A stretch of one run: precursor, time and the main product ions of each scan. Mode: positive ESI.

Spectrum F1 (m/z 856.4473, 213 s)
<mzs>186.1251 214.1199 284.1260 285.1287 369.2159 397.2109 398.2139 468.2852 496.2802 497.2398 497.2825 610.3239 611.3263 643.3341 644.3372 645.3393 709.3925 856.4470</mzs>
<intensities>6 5 39 6 14 44 9 5 23 7 6 12 4 100 35 7 8 29</intensities>

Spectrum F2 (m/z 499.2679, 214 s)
<mzs>70.0669 86.0979 102.0561 126.0563 133.0618 157.0988 185.0938 185.1662 186.1690 195.1146 197.1295 199.1089 213.1613 215.1407 227.1044 243.1363 246.1468 296.1274 296.1626 324.1577 325.1607 340.1893 342.2037 409.2483 411.1909 429.2379 437.2428 455.2180</mzs>
<intensities>11 43 11 11 86 15 17 69 9 33 11 15 39 9 42 9 15 13 25 100 20 11 17 16 17 15 17 9</intensities>

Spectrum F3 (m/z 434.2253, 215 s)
<mzs>70.0667 84.0456 84.0823 86.0978 110.0722 120.0820 129.1030 130.1059 166.0626 166.0877 176.1198 181.0623 207.1517 217.1367 221.1405 223.1562 226.1203 234.1263 235.1213 244.1322 251.1530 263.1404 264.1430 289.1595 337.1527 355.1639 382.1904 434.2251</mzs>
<intensities>21 5 20 5 100 15 98 7 16 7 27 11 11 7 6 10 26 8 11 9 11 92 16 11 12 13 6 8</intensities>

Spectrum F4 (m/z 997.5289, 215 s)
<mzs>324.1577 411.1919 437.2426 472.2439 524.2755 526.2911 552.2726 569.2977 570.3004 571.3033 656.3303 657.3333 752.3885 785.3749 865.4734 866.4769 997.5276</mzs>
<intensities>8 4 9 5 5 5 5 100 29 6 24 8 7 4 19 9 60</intensities>

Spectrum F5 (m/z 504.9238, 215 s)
<mzs>70.0664 84.0453 86.0984 101.0727 104.0539 110.0728 129.0669 130.0512 133.0327 147.0769 150.0596 166.0629 235.1206 240.0989 258.1097 266.1263 269.1073 278.1522 296.1628 302.1484 324.6581 363.1802 380.1740 380.6760 397.1687 428.7007 485.2428 485.7424</mzs>
<intensities>27 28 55 27 31 44 46 48 33 65 87 28 52 32 36 43 92 63 39 33 32 56 100 50 67 31 43 30</intensities>

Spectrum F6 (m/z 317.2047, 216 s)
<mzs>70.0671 84.0822 86.0980 107.0498 121.0658 127.0877 129.1033 130.1067 132.1037 136.0768 137.0797 151.0891 181.1346 183.1502 197.1669 202.1243 229.1563 236.1787 247.1467 248.1488 249.1601 264.1725 274.1570 275.1420 292.1681 309.1949</mzs>
<intensities>25 59 23 7 9 6 100 8 6 51 5 5 9 4 11 13 14 7 28 5 6 16 15 10 11 6</intensities>

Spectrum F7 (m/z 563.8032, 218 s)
<mzs>84.0459 86.0981 101.0719 102.0564 110.0726 129.1034 197.1301 215.1407 216.1434 225.1249 226.1216 235.1207 244.0957 244.1314 251.1521 263.1410 264.1439 354.1816 372.1916 382.1903 400.2015 434.2279 466.2813 467.2686 494.2760 554.7971 555.2990 563.8024</mzs>
<intensities>8 15 13 8 22 22 28 69 8 9 8 11 9 11 8 100 17 10 7 12 16 8 9 8 12 15 10 23</intensities>

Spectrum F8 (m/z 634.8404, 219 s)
<mzs>86.0978 133.0619 134.0650 136.0768 143.1191 171.1141 185.0945 185.1663 186.1699 213.1615 221.0936 227.1155 229.1201 244.1423 246.1465 303.1654 340.2008 348.1606 439.2701 456.2961 457.3008 469.7624 512.2696 512.7715 591.3701 592.3684 619.3604 620.3649</mzs>
<intensities>30 100 5 47 22 9 6 38 5 18 6 10 8 5 20 5 6 5 8 29 7 7 12 6 13 6 17 6</intensities>

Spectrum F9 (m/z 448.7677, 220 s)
<mzs>70.0673 84.0821 105.0670 126.0561 129.1032 181.0619 184.1081 188.1047 195.0779 199.0724 216.0994 226.0846 226.1568 227.1599 229.1562 230.1578 236.1425 264.1362 270.1826 278.1519 306.1469 321.2303 322.1879 323.1747 330.1429 339.2417 340.2013 436.2582</mzs>
<intensities>13 9 52 13 56 26 9 11 18 14 51 8 100 18 93 12 12 15 14 13 34 8 8 22 10 34 29 9</intensities>

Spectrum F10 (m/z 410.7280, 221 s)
<mzs>72.0831 84.0458 86.0982 101.0722 105.0671 106.0512 114.0925 159.1145 160.1177 173.1302 183.1145 187.1097 199.0732 201.1257 216.0999 217.0843 257.0783 270.1478 282.1838 286.1065 288.1588 300.1946 304.1163 369.2168 387.2263</mzs>
<intensities>4 10 17 5 4 12 7 100 8 24 6 31 8 20 13 14 6 6 5 6 4 7 4 7 4</intensities>

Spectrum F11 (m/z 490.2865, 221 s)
<mzs>86.0983 87.0568 129.1035 133.0623 169.1350 171.0423 185.0574 188.0677 197.1300 213.0527 228.1363 229.1560 230.0794 240.1366 247.1058 268.1680 269.1715 308.1992 311.1737 325.2267 337.1908 353.2219 354.2248 381.2527 408.2654 424.2589 436.2605 479.3033</mzs>
<intensities>41 14 55 67 86 15 15 27 61 37 16 19 48 66 41 100 15 13 45 17 19 49 15 31 24 20 24 23</intensities>

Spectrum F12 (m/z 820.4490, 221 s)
<mzs>159.1142 187.1095 201.1254 216.0999 234.1102 296.1996 300.1945 304.1171 321.1440 369.2170 370.2193 387.2274 388.2296 416.2178 434.2281 464.2905 472.3173 482.3019 483.3047 493.2348 500.3126 521.2623 569.3342 587.3458 634.3467 715.4053 818.4003 820.4483</mzs>
<intensities>26 53 29 34 22 14 43 16 32 100 20 60 13 13 19 13 13 63 17 16 28 25 19 25 19 16 16 82</intensities>

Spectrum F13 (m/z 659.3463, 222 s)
<mzs>217.1356 245.1158 246.1195 268.1676 392.1856 489.2390 490.2419</mzs>
<intensities>20 100 12 11 7 20 6</intensities>

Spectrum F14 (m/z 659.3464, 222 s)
<mzs>171.1145 217.1354 245.1159 246.1193 268.1677 392.1855 489.2393 490.2416</mzs>
<intensities>4 22 100 13 10 7 18 5</intensities>

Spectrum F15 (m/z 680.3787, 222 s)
<mzs>86.0982 104.0540 129.1034 133.0618 171.1154 175.0912 181.0987 199.1090 203.0867 204.0903 215.1403 230.1156 243.1367 244.1350 246.1479 316.1702 323.2112 329.1873 356.2206 357.2221 444.2516 455.2916 552.2864 583.8181 584.3199 640.3607 640.8627 641.3611</mzs>
<intensities>42 10 10 59 13 39 12 16 73 9 14 100 72 8 21 15 10 9 59 9 16 18 9 18 9 26 18 8</intensities>

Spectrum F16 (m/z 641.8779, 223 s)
<mzs>147.0777 173.1302 201.1258 216.1004 227.1049 244.1312 245.1337</mzs>
<intensities>22 14 7 4 6 100 14</intensities>

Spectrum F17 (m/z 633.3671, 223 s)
<mzs>70.0668 86.0976 101.0721 182.0838 183.1507 184.1541 211.1461 212.1492 228.1724 242.1514 247.1102 292.1312 293.1165 294.1197 306.2199 310.1422 311.1460 324.2309 339.2062 340.2070 341.2562 423.2280 452.2920 453.2934 503.2563 520.2814 521.2846 633.3663</mzs>
<intensities>4 11 7 9 67 8 90 12 4 20 10 56 56 8 6 58 11 17 59 10 6 8 24 8 9 57 17 100</intensities>

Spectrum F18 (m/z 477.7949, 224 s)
<mzs>84.0459 86.0980 101.0725 112.0883 132.1031 143.1190 171.1142 197.1308 199.1204 227.1157 239.1521 242.1577 245.1885 256.1544 278.1773 299.2229 300.1886 300.6879 310.1899 313.2021 327.2173 328.2196 355.7048 386.2556 397.2227 412.2691 414.2502 415.2548</mzs>
<intensities>35 94 44 18 37 63 31 23 20 18 20 97 35 62 24 16 38 16 28 35 89 19 32 59 24 28 100 19</intensities>

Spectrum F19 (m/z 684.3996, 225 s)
<mzs>86.0977 185.1659 213.0878 215.1408 230.1156 231.1183 243.1363 244.1393 329.1841 342.2104 356.2216 357.2261 427.2967 455.2925</mzs>
<intensities>7 4 6 15 100 11 98 14 7 5 50 11 5 13</intensities>

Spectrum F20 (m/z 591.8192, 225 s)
<mzs>70.0673 120.0816 166.0879 167.0911 169.1352 170.1384 181.0990 197.1304 198.1333 209.0940 210.0969 233.1315 263.1414 264.1450 265.1470 326.1741 327.1776 328.1787 374.1744 375.1781 392.1859 393.1890 588.3091 589.3110 590.3130</mzs>
<intensities>12 9 31 7 100 21 20 74 20 24 6 4 89 37 4 49 22 4 7 5 6 5 9 17 4</intensities>

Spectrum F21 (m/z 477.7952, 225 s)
<mzs>84.0462 86.0982 101.0726 112.0884 132.1035 143.1190 171.1144 186.1248 197.1305 199.1212 227.1163 239.1526 242.1581 245.1881 256.1551 278.1787 299.2224 300.1879 310.1903 313.2016 327.2170 355.7047 386.2553 397.2236 412.2419 412.2702 414.2505 415.2527</mzs>
<intensities>37 99 44 18 36 65 32 17 24 18 23 19 100 33 55 22 17 35 24 34 93 24 56 28 17 25 97 22</intensities>

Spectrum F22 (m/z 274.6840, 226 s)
<mzs>70.0671 86.0981 95.0613 112.0885 115.0877 116.0716 120.0818 130.0990 131.1190 143.0825 156.1146 158.0942 166.0879 175.1206 176.1237 183.1510 185.1046 194.1187 200.1086 211.1461 246.1153 253.1684 254.1701 259.1566 262.1568 263.1422 270.1951 271.1783</mzs>
<intensities>23 100 9 41 22 15 39 10 8 10 14 22 10 96 7 8 26 12 8 14 11 63 8 8 14 21 8 16</intensities>

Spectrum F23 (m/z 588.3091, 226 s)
<mzs>70.0671 120.0821 166.0878 169.1354 170.1381 181.0992 197.1305 198.1339 209.0941 263.1416 264.1445 298.1796 326.1742 327.1776 374.1751 392.1865 588.3088</mzs>
<intensities>8 7 30 86 9 16 72 7 21 100 16 5 60 11 11 10 24</intensities>

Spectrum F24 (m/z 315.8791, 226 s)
<mzs>70.0679 84.0826 85.0853 86.0981 119.0506 129.1034 130.1047 136.0768 137.0813 152.1452 156.1395 157.1344 181.1348 197.1658 200.1410 202.1239 214.1957 224.1774 225.1598 229.1564 247.1460 249.1618 251.1777 254.1511 257.1306 264.1742 274.1568 296.2008</mzs>
<intensities>21 74 5 39 7 100 11 63 9 12 19 9 7 31 15 9 6 5 6 8 13 7 9 8 5 6 9 5</intensities>

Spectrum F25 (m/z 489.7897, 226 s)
<mzs>70.0675 84.0830 86.0981 129.1033 130.0515 130.1061 136.0767 147.0778 169.1353 183.1512 197.1303 197.1671 227.1046 244.1318 245.1335 309.1599 327.1702 381.2174 396.2286 398.2449 408.2288 409.2345 422.2426 424.2247 426.2402 427.2433 440.2581 480.2863</mzs>
<intensities>13 12 5 53 19 5 5 57 9 6 4 5 13 100 14 5 13 5 8 17 20 5 7 10 33 9 7 5</intensities>

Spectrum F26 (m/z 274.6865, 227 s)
<mzs>70.0677 86.0989 95.0631 97.0780 112.0897 115.0888 116.0734 120.0834 130.1003 131.1208 140.0845 143.0840 156.1159 158.0960 175.1221 183.1536 185.1062 194.1207 200.1103 211.1471 246.1176 253.1704 254.1726 259.1615 262.1615 263.1421 270.1984 271.1809</mzs>
<intensities>23 100 11 5 43 17 17 39 12 9 7 8 10 21 82 8 21 14 6 8 6 46 10 6 9 15 7 13</intensities>

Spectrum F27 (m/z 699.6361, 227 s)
<mzs>70.0676 86.0988 171.1161 175.0935 181.0999 187.0747 187.1477 198.0912 199.1115 203.0887 216.1007 217.1223 218.1252 274.1084 311.1777 316.1757 329.1884 345.1468 426.2429 583.8233 640.3667 640.8687</mzs>
<intensities>6 12 4 10 5 5 5 8 11 29 7 100 10 4 4 7 5 5 4 4 10 6</intensities>

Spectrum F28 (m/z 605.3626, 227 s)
<mzs>86.0988 129.1047 159.1158 160.1186 173.1319 183.1166 187.1113 188.1149 201.1272 202.1309 219.1384 255.1757 270.1510 282.1869 288.1605 296.2024 300.1976 301.2006 306.1730 351.2082 369.2206 370.2241 387.2319 388.2343 401.2448 419.2587 482.3067 500.3196</mzs>
<intensities>22 6 85 7 38 7 100 9 48 6 21 10 6 8 8 13 39 6 10 6 52 9 28 6 5 10 14 7</intensities>

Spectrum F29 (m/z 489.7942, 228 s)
<mzs>70.0668 84.0822 86.0992 110.0733 129.1047 130.0525 136.0778 147.0797 169.1365 173.1326 183.1529 226.1598 227.1083 230.1557 240.1391 244.1336 245.1360 249.1026 256.1501 266.1296 279.1381 284.1458 327.1749 398.2463 408.2324 409.2391 424.2275 426.2446</mzs>
<intensities>16 24 14 14 100 21 34 45 7 19 7 13 8 9 7 74 12 7 9 10 16 10 8 14 14 7 9 26</intensities>

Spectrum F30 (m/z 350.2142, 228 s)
<mzs>84.0831 86.0992 120.0833 121.0861 129.1052 136.0777 191.1222 253.1701</mzs>
<intensities>7 8 100 9 13 4 13 5</intensities>

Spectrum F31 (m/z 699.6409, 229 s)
<mzs>70.0685 86.0996 102.0578 171.1172 175.0948 181.1022 187.0766 187.1501 198.0929 199.1124 203.0901 216.1042 217.1239 218.1273 274.1100 311.1808 316.1781 323.2167 329.1905 345.1504 583.8269 640.3710 640.8704</mzs>
<intensities>7 16 5 5 11 6 5 6 9 13 27 7 100 12 5 5 8 4 4 5 5 9 5</intensities>

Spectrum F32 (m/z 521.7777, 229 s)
<mzs>70.0686 84.0475 84.0838 86.0992 102.0583 120.0840 129.1060 130.0534 136.0792 137.0821 148.0638 193.1027 216.1372 226.1608 231.1284 249.1660 251.1199 261.1500 263.1449 269.1313 270.1335 277.1622 286.1589 377.7096 414.1908 421.2324 432.2015 449.2271</mzs>
<intensities>9 9 10 20 15 8 50 17 100 10 52 7 8 14 6 9 14 17 17 44 7 6 22 8 7 9 14 10</intensities>

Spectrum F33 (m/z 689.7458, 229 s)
<mzs>70.0680 84.0839 129.1036 130.0534 136.0794 147.0804 169.1375 173.1331 197.1329 198.1294 201.1287 203.0904 216.1030 216.1407 217.1230 226.1238 226.1614 227.1094 233.1325 243.1422 244.1358 245.1355 263.1459 354.2225 425.2544 504.2531 514.2972 524.3325</mzs>
<intensities>13 6 21 8 10 28 15 25 12 7 14 6 7 13 7 15 9 8 6 9 100 16 27 9 9 7 9 12</intensities>

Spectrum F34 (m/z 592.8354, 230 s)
<mzs>70.0685 84.0837 102.0582 110.0747 115.0897 120.0840 129.1057 130.1089 136.0792 157.1013 166.0905 169.1382 181.1015 197.1332 216.1398 217.1405 226.1604 231.1305 245.1343 254.1577 263.1456 264.1494 266.1678 297.2000 315.2101 326.1797 389.2284 471.3040</mzs>
<intensities>15 11 5 6 5 8 100 7 20 11 6 16 7 7 29 12 31 8 5 4 71 11 9 6 6 7 5 10</intensities>

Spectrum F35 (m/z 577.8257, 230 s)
<mzs>70.0683 72.0839 86.0993 129.1045 132.1044 136.0782 137.0816 143.1207 157.1013 185.0959 185.1685 186.1706 189.1270 190.1279 202.1230 213.1643 221.0958 223.1124 227.1184 244.1461 340.2036 352.1935 357.2346 390.1855 456.3015 457.3051 469.7671 536.2826</mzs>
<intensities>5 7 24 5 39 100 11 32 7 9 41 6 37 6 6 15 8 6 23 9 6 7 7 7 23 6 6 9</intensities>

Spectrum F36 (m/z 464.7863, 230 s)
<mzs>72.0840 84.0829 86.0990 129.1044 132.1035 133.0635 136.0789 143.1196 171.1164 181.1000 183.1528 185.1684 193.1006 199.1100 209.0968 211.1478 216.1028 226.1232 243.1507 244.0971 282.1509 294.1885 312.1985 337.1614 342.2202 358.1443 365.1551 382.1796</mzs>
<intensities>16 23 57 55 25 34 100 23 21 23 48 17 18 25 17 45 34 38 38 42 16 21 61 17 19 20 16 19</intensities>

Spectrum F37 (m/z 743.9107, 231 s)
<mzs>70.0678 84.0830 129.1046 136.0781 157.0999 166.0892 169.1373 181.1017 197.1325 209.0955 216.1381 217.1350 226.1595 263.1442 264.1477 326.1784 372.2329 392.1895 471.3042 489.2462 666.3713 698.4186 714.3980 743.9090</mzs>
<intensities>6 4 45 6 6 7 12 4 9 5 22 7 20 100 16 11 4 4 13 4 5 5 5 7</intensities>

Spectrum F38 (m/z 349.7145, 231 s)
<mzs>70.0682 72.0836 84.0469 84.0838 86.0986 101.0736 102.0574 115.0890 129.0694 130.0525 132.1048 140.1465 183.1174 183.1530 195.0813 198.1278 199.1469 211.1481 226.1235 227.1263 230.1184 240.1030 241.0861 258.1142 321.1994 327.1746 338.1412 339.2102</mzs>
<intensities>21 11 17 7 43 21 11 40 8 7 27 7 10 32 7 37 7 26 100 14 11 8 11 18 15 8 8 21</intensities>

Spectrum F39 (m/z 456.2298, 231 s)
<mzs>70.0679 84.0480 84.0838 86.0992 102.0574 104.0540 110.0749 120.0831 129.1055 130.1065 136.0795 167.0857 168.0891 185.0967 199.0751 217.1379 226.1598 233.1001 245.1342 253.1674 263.1419 294.1534 310.1816 340.1895 407.2394 408.2427 436.2337 453.2819</mzs>
<intensities>30 24 17 19 18 18 13 33 100 18 22 70 15 77 12 50 63 28 17 14 16 21 35 38 54 18 15 17</intensities>

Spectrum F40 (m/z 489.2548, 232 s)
<mzs>70.0677 84.0465 101.0727 112.0890 120.0827 155.0838 166.0887 167.0920 183.1282 183.1519 188.0968 202.0946 213.0907 227.1169 237.1266 255.1123 272.1392 273.1421 293.1671 315.1824 316.1842 358.1597 375.1867 376.1899 386.1555 403.1822 404.1842 405.1809</mzs>
<intensities>8 12 13 6 49 9 59 7 7 14 12 7 6 10 13 19 67 9 11 36 6 8 36 7 10 100 22 8</intensities>

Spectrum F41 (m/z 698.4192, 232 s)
<mzs>86.0981 101.0723 183.1522 198.1261 203.0881 211.1466 217.1213 226.1219 258.1121 321.1971 339.2080 355.1665 356.1694 357.1807 426.2403 440.2569 454.2364 455.2393 468.2515 469.2567 470.2655 539.3275 540.3272 567.3220 568.3209 585.3338 586.3366 698.4186</mzs>
<intensities>5 9 15 7 7 16 29 35 14 5 18 54 10 9 8 9 31 7 55 13 8 17 6 39 15 35 11 100</intensities>

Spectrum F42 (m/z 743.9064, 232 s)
<mzs>70.0673 84.0820 110.0730 120.0829 129.1043 136.0777 157.0987 166.0885 169.1362 181.0996 197.1310 209.0948 216.1377 217.1347 226.1577 245.1301 263.1426 264.1460 315.2069 326.1746 453.2875 471.2991 666.0294 666.3648 714.3924 741.3946 743.9053</mzs>
<intensities>7 4 4 4 45 4 5 9 15 6 7 5 21 6 20 4 100 17 4 12 4 11 4 5 5 4 7</intensities>

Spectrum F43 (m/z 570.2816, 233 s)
<mzs>70.0676 84.0468 86.0984 101.0718 104.0534 120.0828 129.1043 166.0890 167.0909 169.1348 183.1520 197.1307 226.1581 230.1183 237.1265 268.1688 347.1774 380.1658 398.1748 416.1855 434.1976 468.2539 509.3566 511.2051 529.2119 537.2389 547.2259 565.2389</mzs>
<intensities>19 20 14 31 13 88 28 100 16 26 19 19 14 26 56 12 26 12 15 24 17 13 16 21 24 12 34 43</intensities>

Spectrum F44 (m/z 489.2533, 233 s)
<mzs>70.0673 84.0462 101.0725 112.0883 120.0822 121.0855 155.0835 166.0882 167.0910 183.1269 183.1517 188.0962 213.0895 227.1167 237.1264 255.1121 272.1384 273.1409 293.1661 315.1812 316.1832 358.1586 375.1853 376.1886 386.1542 403.1803 404.1827 405.1807</mzs>
<intensities>10 15 17 7 59 6 9 61 7 9 15 12 8 12 12 22 75 10 9 41 7 9 40 8 11 100 21 7</intensities>

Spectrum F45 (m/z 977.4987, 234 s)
<mzs>272.1399 375.1845 386.1570 403.1806 830.4322 960.4742 961.4745 962.4655 977.4985</mzs>
<intensities>1 1 1 1 1 2 1 1 100</intensities>

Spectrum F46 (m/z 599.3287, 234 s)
<mzs>70.0679 84.0825 102.0568 104.0546 110.0735 120.0828 129.1037 130.1065 136.0772 148.0624 169.1355 175.0924 185.1674 197.1314 213.1628 216.1359 217.1359 226.1577 227.1058 231.1252 249.1120 263.1416 264.1448 266.1640 278.1538 296.1624 324.1600 326.1749</mzs>
<intensities>21 12 13 12 15 14 100 13 24 21 22 18 23 13 14 21 23 44 11 12 19 43 12 13 11 12 16 11</intensities>

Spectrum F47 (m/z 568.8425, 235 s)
<mzs>70.0675 129.1032 133.0615 198.1261 213.0884 226.1205 227.1235 230.1153 231.1183 243.1372 339.2060 340.2102 440.2558 468.2492 469.2523 553.3387</mzs>
<intensities>8 11 8 7 15 39 4 100 12 6 24 4 5 36 9 5</intensities>

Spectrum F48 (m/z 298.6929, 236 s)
<mzs>70.0667 84.0823 86.0981 103.0570 110.0719 111.0744 120.0819 121.0871 129.1036 138.0716 148.0934 153.1036 166.0632 175.1204 178.1334 185.1052 207.1253 211.1214 223.1564 228.1449 235.1212 241.1157 251.1778 269.1077 285.2323 286.1674 288.2046 293.2261</mzs>
<intensities>7 11 23 8 100 11 33 8 36 6 6 20 11 6 6 8 13 26 14 14 9 5 5 17 7 9 17 7</intensities>

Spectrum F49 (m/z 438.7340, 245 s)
<mzs>70.0660 84.0811 104.0527 129.1019 130.0646 132.0801 144.0797 146.0593 159.0910 181.1328 183.1485 185.0910 188.0697 189.0731 205.0966 212.1393 331.1951 374.2381 386.2377</mzs>
<intensities>7 14 5 11 4 7 7 34 23 9 9 5 100 14 15 4 6 5 9</intensities>

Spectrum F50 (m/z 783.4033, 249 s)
<mzs>70.0670 120.0797 136.0748 147.0743 217.1321 218.1343 226.1170 235.1418 244.1276 245.1270 246.1316 263.1366 313.1497 315.1442 323.1692 341.1796 470.2387 530.2821 530.7810 543.3090 557.2668 638.3256 640.3619 641.3672 652.3362 652.8391 653.3379 656.3350</mzs>
<intensities>7 17 18 11 63 8 13 22 100 62 8 24 11 7 10 16 13 8 9 26 10 10 58 13 20 20 8 17</intensities>

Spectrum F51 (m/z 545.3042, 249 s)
<mzs>130.0643 132.0798 132.1003 159.0903 160.0934 170.0585 171.0620 181.0595 182.1278 183.1109 187.0849 200.1377 204.1115 205.1145 215.1162 225.1002 287.1480 298.1164 299.1193 315.1424 316.1451 341.2160 414.2103 511.2501</mzs>
<intensities>9 7 5 100 12 39 5 5 4 7 19 9 38 6 11 7 10 30 6 44 9 7 7 6</intensities>

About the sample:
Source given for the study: food metagenome
Acquired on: maXis
Material: Sour_cream
Method: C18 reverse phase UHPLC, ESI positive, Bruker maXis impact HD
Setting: solid material, frozen
Extract: ethanol-water (19:1)
Data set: GFOP - Food - Beverage - Data set 1
